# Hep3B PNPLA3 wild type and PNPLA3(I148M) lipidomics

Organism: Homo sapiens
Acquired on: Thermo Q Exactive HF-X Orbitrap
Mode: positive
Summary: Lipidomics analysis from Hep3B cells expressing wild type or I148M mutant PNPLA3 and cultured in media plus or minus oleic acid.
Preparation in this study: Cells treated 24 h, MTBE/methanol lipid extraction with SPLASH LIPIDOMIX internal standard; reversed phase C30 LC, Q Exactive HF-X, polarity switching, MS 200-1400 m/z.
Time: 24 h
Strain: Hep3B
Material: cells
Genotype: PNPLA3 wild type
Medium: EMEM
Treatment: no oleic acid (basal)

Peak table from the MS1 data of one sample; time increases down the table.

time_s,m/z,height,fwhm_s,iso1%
442,647.5120,5.0e5,12,39
444,784.5125,5.3e5,6,49
446,776.2320,1.3e6,5,71
448,729.6501,1.2e6,20,47
448,352.2455,6.5e5,9,17
448,761.6980,4.7e5,21,-
449,867.5167,5.2e6,6,56
449,849.5061,8.0e5,8,61
449,719.6489,7.3e5,77,-
449,290.2688,5.5e5,234,-
450,889.4986,3.0e6,6,58
450,911.4801,6.4e5,6,55
450,905.4653,5.7e5,6,57
453,421.2842,1.9e6,6,29
454,420.2768,1.5e6,7,-
454,606.4490,1.0e6,14,38
454,759.6720,7.7e5,92,-
456,810.5274,3.2e6,7,49
456,673.5279,1.6e6,15,45
456,311.2578,1.5e6,12,17
456,793.5010,8.6e5,7,53
456,564.4021,6.0e5,6,40
456,815.4831,4.7e5,7,51
460,650.4753,1.4e6,17,40
461,814.5589,8.1e5,16,55
464,860.5435,1.2e6,6,53
464,538.3867,1.0e6,8,35
464,580.4336,8.3e5,12,35
472,886.5591,2.3e6,6,56
472,387.2895,8.8e5,6,23
473,420.2768,5.7e5,8,-
473,421.2841,5.0e5,8,35
475,836.5436,2.1e6,8,53
475,337.2735,9.0e5,8,21
475,819.5169,5.3e5,8,49
476,862.5587,4.9e5,6,54
483,366.3729,5.6e5,7,29
485,778.5131,4.8e5,7,39
488,661.5278,1.0e6,12,38
493,823.5674,4.8e5,14,-
494,325.2735,5.8e5,8,21
495,824.5428,1.1e6,7,49
496,822.5646,8.6e5,14,-
497,798.5641,2.8e6,20,50
497,385.2735,1.5e6,11,30
497,862.5593,9.2e5,9,49
497,387.2894,9.0e5,7,33
498,886.5592,2.6e6,6,58
498,869.5323,5.0e5,7,61
499,824.5799,7.2e5,34,52
500,676.4912,1.7e6,31,44
500,340.3574,6.2e5,6,23
501,852.5538,2.1e6,13,53
501,719.5704,5.4e5,17,-
504,874.5427,6.2e5,6,56
505,800.5758,6.8e5,22,-
507,772.5496,5.3e5,22,59
508,664.4910,9.4e5,14,41
509,687.5434,7.3e5,19,40
512,774.5040,1.5e6,13,49
512,522.3919,7.0e5,9,28
513,850.2508,1.1e6,6,72
517,717.5540,2.2e6,10,48
517,429.3726,1.4e6,7,-
517,469.3653,9.7e5,6,40
517,448.3907,8.0e5,7,35
517,271.1514,7.6e5,165,-
517,698.5116,5.5e5,16,-
518,710.4754,3.5e6,7,43
518,430.3796,1.5e6,7,33
519,679.5748,1.3e6,20,47
522,888.5748,1.2e6,6,43
523,659.5997,7.3e5,25,-
523,352.2455,6.0e5,54,-
525,828.5535,3.3e6,13,51
525,639.5821,1.5e6,25,-
525,637.6239,1.4e6,25,47
525,668.4649,5.2e5,6,36
526,313.2734,5.8e6,6,18
526,657.5926,5.8e6,25,46
526,795.5164,3.6e6,6,49
526,800.5197,3.5e6,19,-
526,817.4983,2.1e6,6,50
526,520.4334,8.6e5,8,30
526,802.5248,6.5e5,22,-
526,1169.7157,6.4e5,6,59
526,724.5281,6.4e5,18,46
526,777.5080,5.2e5,5,-
527,566.4541,2.7e6,18,39
527,798.5637,2.2e6,13,50
527,498.4515,9.9e5,8,48
527,691.5097,7.9e5,40,-
527,1022.6630,6.5e5,6,53
528,595.4720,1.1e6,7,31
528,758.4729,1.0e6,7,50
529,874.5437,3.6e6,5,55
529,597.4876,3.3e6,5,36
529,857.5171,1.3e6,5,54
529,674.6195,8.8e5,25,56
529,879.4990,5.9e5,7,58
530,801.5228,1.8e6,19,-
530,640.5853,6.6e5,24,33
532,854.5689,4.1e6,12,65
532,804.5209,7.5e5,9,-
532,717.6121,5.3e5,92,-
532,285.2422,5.1e5,17,-
533,866.5892,4.7e5,12,48
534,738.5301,1.2e6,8,49
534,721.5010,6.8e5,7,31
536,843.5139,6.2e6,11,52
536,803.5215,2.4e6,11,-
536,722.5330,1.8e6,11,-
536,623.5027,1.7e6,8,51
536,750.5638,1.3e6,9,50
536,865.4960,1.1e6,12,46
536,859.4821,1.1e6,11,58
536,883.5330,8.1e5,8,38
536,1659.0855,7.2e5,8,101
536,649.5186,7.0e5,10,38
536,860.6087,5.8e5,5,54
536,782.5428,5.4e5,16,23
536,914.5899,4.9e5,6,54
536,573.4876,4.8e5,6,32
537,702.5063,4.9e6,16,40
537,900.5588,2.5e6,8,48
537,712.5270,8.3e5,12,49
538,697.5249,3.4e6,9,42
538,878.5689,2.1e6,9,56
539,712.4902,5.4e5,14,-
539,804.4787,6.6e5,7,55
539,530.4539,4.9e5,7,30
544,679.5763,9.4e5,23,45
544,772.5483,9.1e5,16,43
545,764.5438,3.8e6,16,46
545,311.2577,2.8e6,18,22
545,769.4992,7.8e5,16,59
546,657.5925,4.5e6,27,47
546,683.6084,2.4e6,86,-
546,747.5166,1.6e6,13,31
546,639.5819,1.2e6,11,45
547,808.5123,1.2e6,9,57
547,611.5030,4.7e5,5,54
548,888.5599,6.0e5,7,53
549,786.5273,8.1e5,8,42
550,531.4077,5.1e5,32,52
551,681.5156,3.5e6,14,14
551,716.4628,1.9e6,10,-
551,1153.7191,1.8e6,5,66
551,690.5060,1.8e6,40,-
551,864.5747,1.3e6,9,65
551,637.6243,1.1e6,22,48
551,706.4801,9.2e5,7,50
551,768.4761,5.8e5,11,-
552,673.3699,8.9e5,6,-
552,683.7045,8.0e5,7,-
552,365.3050,7.8e5,6,-
552,814.5588,1.4e6,11,51
553,717.4662,7.1e5,12,-
553,679.4417,5.7e5,15,-
554,361.2735,8.0e5,15,-
554,801.5920,7.0e5,11,50
555,750.5656,1.8e6,14,51
555,595.4721,8.5e5,6,47
556,800.5790,8.2e5,18,-
556,758.4717,8.0e5,6,48
557,824.5816,1.0e6,17,56
557,674.6196,6.1e5,22,-
558,788.5181,1.3e6,14,-
558,684.6114,1.2e6,84,-
558,682.5611,5.4e5,5,-
559,700.5708,6.7e5,4,-
560,826.5348,2.5e6,16,-
560,823.5474,6.1e5,8,-
560,1010.6629,5.3e5,8,70
561,840.5741,2.3e6,12,56
561,387.2890,1.2e6,12,21
561,758.4985,6.2e5,8,-
562,743.4807,8.2e5,19,-
562,634.4797,7.7e5,14,46
563,704.5950,1.5e6,21,52
563,704.5795,1.2e6,20,44
565,883.5327,4.8e6,5,71
565,905.5151,2.4e6,5,53
565,337.2734,1.8e6,13,23
565,742.4777,1.8e6,18,-
565,784.4880,1.4e6,7,60
565,621.4870,1.4e6,6,55
565,827.5373,1.2e6,17,-
565,1408.0373,5.6e5,14,-
566,790.5575,3.0e6,12,46
566,812.5216,1.5e6,6,44
566,773.5310,8.9e5,12,50
566,710.0223,8.9e5,17,58
566,1466.0216,8.5e5,5,56
566,862.4779,6.4e5,11,41
567,724.4916,1.9e6,7,47
567,748.5534,1.4e6,32,59
567,874.5571,1.1e6,10,52
567,699.0862,1.0e6,14,-
568,880.5847,2.6e6,12,59
568,814.5320,9.1e5,10,47
568,1409.0409,6.4e5,11,-
569,909.5478,1.1e6,9,67
569,698.5559,7.9e5,11,46
569,720.5375,6.5e5,7,-
569,1458.0529,6.0e5,11,81
569,931.5296,5.7e5,7,-
570,662.4752,4.6e6,7,36
570,926.5746,4.2e6,9,53
570,649.5184,2.7e6,9,52
570,521.4565,6.2e5,5,-
570,748.5125,5.2e5,11,58
570,760.6340,5.2e5,13,-
570,246.1011,4.7e5,53,-
570,796.5134,5.3e5,14,-
571,794.4928,5.8e5,23,-
571,793.4957,4.8e5,17,-
573,682.4802,7.5e5,8,71
573,1434.0516,5.4e5,20,79
574,750.5066,6.3e6,8,54
574,792.4927,8.1e5,14,-
574,701.5314,6.5e5,10,-
575,677.5589,2.2e6,13,40
575,734.5515,5.6e5,24,-
575,852.4756,4.9e5,7,-
576,623.5028,3.6e6,10,-
576,830.4976,2.7e6,7,53
576,566.4180,2.5e6,7,36
576,549.4871,2.3e6,7,41
576,608.4645,2.1e6,12,-
576,571.4705,8.8e5,7,48
576,1616.0143,5.7e5,5,79
576,353.3049,4.8e5,9,-
577,700.5271,1.7e6,15,-
577,734.4727,7.5e5,7,-
577,214.4385,6.4e5,14,-
578,801.5965,6.8e5,12,-
579,609.4666,8.3e5,11,-
579,852.5567,2.8e6,10,60
579,547.4716,1.1e6,8,40
579,814.5587,5.9e5,5,-
579,524.5035,5.5e5,7,-
580,803.5387,4.6e6,12,-
580,768.4932,1.6e6,14,45
580,774.5725,1.2e6,23,53
580,818.5068,1.2e6,11,62
581,856.5103,8.2e5,6,64
581,924.2694,7.1e5,6,86
581,780.4857,6.9e5,7,-
583,888.4956,5.5e5,14,53
583,676.5259,5.3e5,21,-
584,580.4703,6.1e5,14,-
585,881.5147,5.6e6,6,56
585,726.5433,1.5e6,14,49
585,743.5406,1.4e6,39,-
585,812.5447,1.3e6,6,50
585,903.4989,8.0e5,5,-
585,1519.0560,5.1e5,7,-
586,788.5219,3.6e6,9,53
586,1597.0324,2.4e6,4,89
586,1735.0872,1.9e6,4,88
586,798.5630,1.5e6,11,55
586,313.2733,1.2e6,15,-
586,724.7968,1.1e6,4,-
586,736.3460,1.1e6,6,-
586,897.4803,8.7e5,6,78
586,1040.6727,8.3e5,8,44
586,784.5666,7.7e5,14,-
586,708.5539,7.6e5,11,-
586,1589.0636,7.0e5,7,137
586,721.5859,6.4e5,12,-
586,730.6365,5.6e5,14,-
586,737.3591,5.0e5,15,-
586,736.5459,4.7e5,24,-
587,760.4869,2.3e6,8,52
587,523.4722,2.1e6,7,38
587,1249.7387,1.5e6,7,59
587,1244.7826,1.3e6,8,77
587,712.5126,1.1e6,4,33
587,214.4378,1.1e6,6,-
587,1593.0252,7.5e5,5,80
587,822.5283,6.9e5,10,-
587,795.5136,5.7e5,19,-
588,597.4876,4.1e6,8,46
588,750.5638,2.8e6,11,46
588,1227.7570,2.8e6,8,65
588,1761.1015,1.2e6,5,99
588,717.5255,1.2e6,22,-
588,1476.0064,6.6e5,8,103
588,816.5739,1.4e6,17,58
588,325.2735,1.3e6,13,-
588,1468.0365,8.7e5,9,78
588,796.5136,7.5e5,9,-
588,761.5327,5.9e5,11,-
589,711.5406,4.2e6,13,35
589,339.2891,3.5e6,18,27
589,840.5739,3.0e6,12,58
589,1623.0501,1.3e6,5,136
589,690.5043,6.1e5,7,-
589,1619.0366,6.0e5,13,-
589,1518.0523,5.3e5,7,-
590,907.5305,4.7e6,9,50
590,387.2890,1.3e6,12,39
590,823.5462,9.8e5,10,-
590,923.4976,8.3e5,8,-
590,363.2890,7.3e5,13,-
590,1771.0988,4.9e5,4,-
591,1787.1192,1.3e6,6,90
591,826.5955,8.0e5,21,-
591,766.5952,6.3e5,25,-
591,821.5309,5.0e5,6,-
593,838.5577,1.4e6,7,62
593,924.5023,5.5e5,6,-
594,929.5115,5.5e5,6,65
595,779.5390,4.4e6,13,-
595,764.5205,4.2e6,7,52
595,928.5917,1.7e6,8,55
595,651.5341,9.9e5,8,58
595,756.6339,8.0e5,10,-
595,1669.0525,6.2e5,5,141
595,853.5614,1.1e6,10,-
595,1620.0421,6.7e5,11,-
595,881.5885,5.4e5,5,-
595,911.5648,5.1e5,11,-
597,756.6177,5.3e5,7,-
597,756.4764,1.6e6,10,44
597,1568.0167,9.3e5,6,120
597,282.2789,6.3e5,19,-
598,738.5293,6.1e6,5,40
598,806.4980,3.2e6,8,47
598,721.5019,2.4e6,8,36
598,1518.0011,1.2e6,5,89
598,743.4825,1.1e6,5,51
598,760.5822,1.0e6,127,50
598,822.4615,7.7e5,6,-
598,800.5897,7.2e5,16,-
598,757.4890,6.9e5,8,-
598,794.5078,6.7e5,9,-
598,762.6720,5.0e5,10,-
598,828.4758,4.9e5,6,-
599,814.5360,1.4e6,8,53
599,722.5328,9.4e5,8,54
599,880.5852,8.6e5,12,-
599,571.4610,7.2e5,22,-
600,742.5377,3.0e6,39,-
600,719.5720,1.7e6,10,39
601,764.5465,1.7e6,6,59
601,573.4875,1.1e6,7,33
601,602.5221,7.5e5,8,-
603,818.5687,6.5e6,9,50
603,824.5917,2.8e6,16,51
603,832.5105,1.3e6,9,-
603,861.5478,6.1e5,6,-
604,722.5693,1.2e6,11,-
604,686.5570,1.1e6,6,-
604,575.5032,4.9e6,29,57
604,819.5127,3.6e6,12,39
604,1590.0732,2.1e6,7,82
604,870.5225,1.5e6,14,-
604,1510.0814,1.5e6,12,88
604,780.3727,1.3e6,8,101
604,1472.0678,1.2e6,8,92
604,747.5176,1.2e6,11,-
604,1564.0587,1.1e6,9,145
604,786.5604,1.1e6,13,-
604,716.5797,9.4e5,8,-
604,730.5762,9.3e5,25,-
605,1193.3140,1.7e6,9,-
606,788.5458,3.3e6,7,46
606,791.5428,2.7e6,12,102
606,463.3311,2.3e6,7,34
606,780.1694,1.7e6,13,-
606,1514.0412,1.2e6,8,100
606,1572.5917,6.6e5,4,-
607,882.5993,3.1e6,13,63
607,1582.0830,2.6e6,8,111
607,803.0372,1.4e6,14,-
607,864.5080,1.1e6,12,-
607,1552.0646,9.8e5,6,-
607,785.5633,8.1e5,12,-
607,1485.0705,6.6e5,6,-
608,774.2155,6.3e6,9,-
608,786.9709,6.2e6,9,-
608,836.5442,3.2e6,12,61
608,787.9847,3.1e6,9,-
608,775.2047,2.9e6,9,-
608,1536.0991,1.7e6,11,89
608,799.5288,1.6e6,11,81
608,1192.3084,1.3e6,9,160
608,1572.0892,1.2e6,7,-
608,1181.3161,1.1e6,8,166
609,818.5084,5.0e6,14,-
609,1498.0858,2.0e6,9,104
609,715.5739,1.9e6,17,-
609,409.7535,1.9e6,6,56
609,1006.6687,1.4e6,8,-
609,776.1957,9.5e5,15,-
609,789.0004,8.1e5,5,-
609,302.7931,7.9e5,26,-
610,1586.1159,3.7e6,11,112
